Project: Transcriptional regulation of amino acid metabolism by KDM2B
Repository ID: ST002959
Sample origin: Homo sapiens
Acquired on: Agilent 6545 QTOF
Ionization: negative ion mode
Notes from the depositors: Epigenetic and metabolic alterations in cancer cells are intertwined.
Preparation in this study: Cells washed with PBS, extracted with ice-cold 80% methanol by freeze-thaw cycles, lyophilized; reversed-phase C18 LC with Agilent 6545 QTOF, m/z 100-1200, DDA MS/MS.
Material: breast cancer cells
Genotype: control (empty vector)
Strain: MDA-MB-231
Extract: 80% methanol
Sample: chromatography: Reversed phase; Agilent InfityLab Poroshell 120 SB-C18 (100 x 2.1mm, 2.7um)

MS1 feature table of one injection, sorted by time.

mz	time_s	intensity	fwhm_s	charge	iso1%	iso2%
204.9659	60	3.2e5	6	-	-	-
500.9202	60	2.6e5	2	-	-	-
244.9635	60	2.3e5	4	1	22	30
302.9691	60	2.0e5	4	-	-	-
418.8952	60	1.9e5	4	1	16	25
502.9166	60	1.8e5	3	1	33	-
312.9032	60	1.6e5	4	-	-	-
501.9213	60	1.6e5	3	-	-	-
376.9100	60	1.6e5	3	1	35	72
472.9237	60	1.5e5	2	-	-	-
189.9886	60	1.4e5	4	-	-	-
276.9537	60	1.3e5	4	-	-	-
249.0102	60	1.2e5	4	1	9	14
154.9316	60	1.1e5	5	-	-	-
280.9048	60	1.1e5	4	1	12	14
314.8998	60	1.1e5	3	1	22	60
474.9222	60	1.0e5	2	-	-	-
178.9479	60	9.5e4	3	-	-	-
318.9464	60	9.4e4	4	1	21	-
532.8752	60	8.8e4	3	1	39	31
392.8875	60	8.8e4	3	-	-	-
186.9725	60	8.3e4	4	-	-	-
473.9249	60	8.1e4	2	-	-	-
322.9411	60	7.8e4	4	1	35	22
156.9285	60	7.1e4	4	-	-	-
180.8610	60	6.9e4	3	-	-	-
202.9176	60	6.9e4	4	-	-	-
394.8845	60	6.9e4	3	-	-	-
306.9090	60	5.8e4	4	-	-	-
210.9493	60	5.6e4	4	-	-	-
254.8983	60	5.4e4	3	-	-	-
586.9056	60	5.1e4	2	-	-	-
602.8825	60	5.1e4	2	-	-	-
430.8790	60	4.1e4	3	-	-	-
488.9027	60	4.0e4	3	-	-	-
348.9578	60	4.0e4	4	-	-	-
615.8998	60	3.8e4	3	-	-	-
406.9106	60	3.8e4	2	-	-	-
198.9220	61	1.8e5	3	-	-	-
200.9186	61	8.7e4	5	-	-	-
